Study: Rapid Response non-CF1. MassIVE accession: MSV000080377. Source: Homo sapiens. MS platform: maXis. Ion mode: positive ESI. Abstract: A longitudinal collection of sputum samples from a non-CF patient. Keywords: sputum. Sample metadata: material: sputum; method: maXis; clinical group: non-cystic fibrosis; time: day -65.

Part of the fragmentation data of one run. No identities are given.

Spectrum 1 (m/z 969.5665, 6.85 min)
strong (>30%): 313.2734
medium (5-30%): 314.2771 449.2644 450.2692 467.2773 468.2794 480.3050 481.3146 482.3600 485.2798 496.3407
weak (<5%): 247.0589 315.2832 339.2913 340.2901 482.3111 486.2895

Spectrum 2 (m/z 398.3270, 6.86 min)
strong (>30%): 296.2954
medium (5-30%): 85.0268 95.0856 97.0997 109.1004 110.0973 119.0819 123.1135 135.1134 137.1265 148.0411 153.1270 165.0981 202.1201 243.0698 296.3461 297.3028 297.3447 311.2910 323.2618 384.1580 398.3263

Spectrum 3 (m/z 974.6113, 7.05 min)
strong (>30%): 464.3147 465.3162 508.3788
medium (5-30%): 105.1236 165.0852 184.0719 200.1100 203.1160 251.0998 292.2998 297.1046 310.3046 421.2714 457.7108 466.3268 468.3080 469.3601 507.2616 509.3768 510.3647 534.2913 581.5580

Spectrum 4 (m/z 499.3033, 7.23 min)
strong (>30%): 184.0734 327.2897 328.2929
medium (5-30%): 85.1105 95.0844 98.9835 103.0731 105.1114 108.0006 117.9932 127.1447 138.0054 139.1497 143.0101 155.0101 183.1520 253.2515 273.2523 329.2943 378.8470 496.2723 497.3445

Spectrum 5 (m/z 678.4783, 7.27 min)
strong (>30%): 184.0718
medium (5-30%): 89.0560 130.0754 133.0901 136.0740 147.0776 177.1140 185.0817 209.1205 232.1679 238.9653 247.2006 291.2288 292.2249 293.2898 391.2154 523.7574 592.2543 620.2582 640.2844 662.4452 678.4858

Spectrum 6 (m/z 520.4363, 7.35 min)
strong (>30%): 184.0740 242.2854
medium (5-30%): 86.0928 104.1051 124.9977 134.1056 164.9246 169.0215 171.1136 181.0224 185.1403 202.1061 243.2836 245.0761 350.7941 387.1883 394.4386 429.2326 435.2043 441.2590 459.2394 461.3718

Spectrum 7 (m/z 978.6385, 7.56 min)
strong (>30%): 466.3301 467.3303
medium (5-30%): 84.8997 104.1009 138.0521 279.9371 312.3247 366.1335 378.9824 392.2933 393.2939 423.2912 448.3171 449.2531 450.3534 466.4150 468.3409 510.2878 510.2935 511.3988 547.3876 557.2819

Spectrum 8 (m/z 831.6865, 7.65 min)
strong (>30%): 184.0725
medium (5-30%): 95.0847 98.1051 133.0898 155.0714 186.0852 236.1128 297.2450 320.1881 366.1407 443.2021 495.2484 496.3637 507.2883 537.2590 575.5144 647.5880 648.5930 649.5170 685.2712 688.6439 719.6830

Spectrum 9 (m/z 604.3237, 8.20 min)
strong (>30%): 563.2980 564.3023
medium (5-30%): 121.0641 140.0681 149.0597 173.0927 194.2012 233.1138 242.0820 245.1537 253.1503 263.1414 287.1434 325.1853 420.3214 523.3707 563.3742 565.2997 566.2973 572.6283 581.3124 582.3010

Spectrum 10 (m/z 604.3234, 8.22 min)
strong (>30%): 563.2990 564.3010
medium (5-30%): 93.0660 99.0426 135.1133 173.1031 193.0671 204.8023 225.1075 251.0904 253.0471 277.1534 281.1522 288.1497 310.1555 323.1572 548.8491 560.4074 565.2964 566.2944 581.3035 582.3127

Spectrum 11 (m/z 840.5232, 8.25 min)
strong (>30%): 184.0732 301.1404
medium (5-30%): 115.0364 118.0882 179.0351 184.1163 233.0227 295.1752 296.2622 303.1300 500.3769 518.3077 681.5660 699.4877 723.4814 756.5485 778.5674 778.6193 780.5834 782.5643 783.5776 837.6622

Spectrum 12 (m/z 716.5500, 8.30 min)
strong (>30%): 184.0724
medium (5-30%): 89.0579 104.1050 119.9752 133.0863 185.0760 339.2896 575.5027 577.5067 577.5391
weak (<5%): 100.0760 109.1025 117.0881 186.2101 236.8987 251.1031 283.2728 303.2315 378.2709 525.3829 573.5229 712.5342
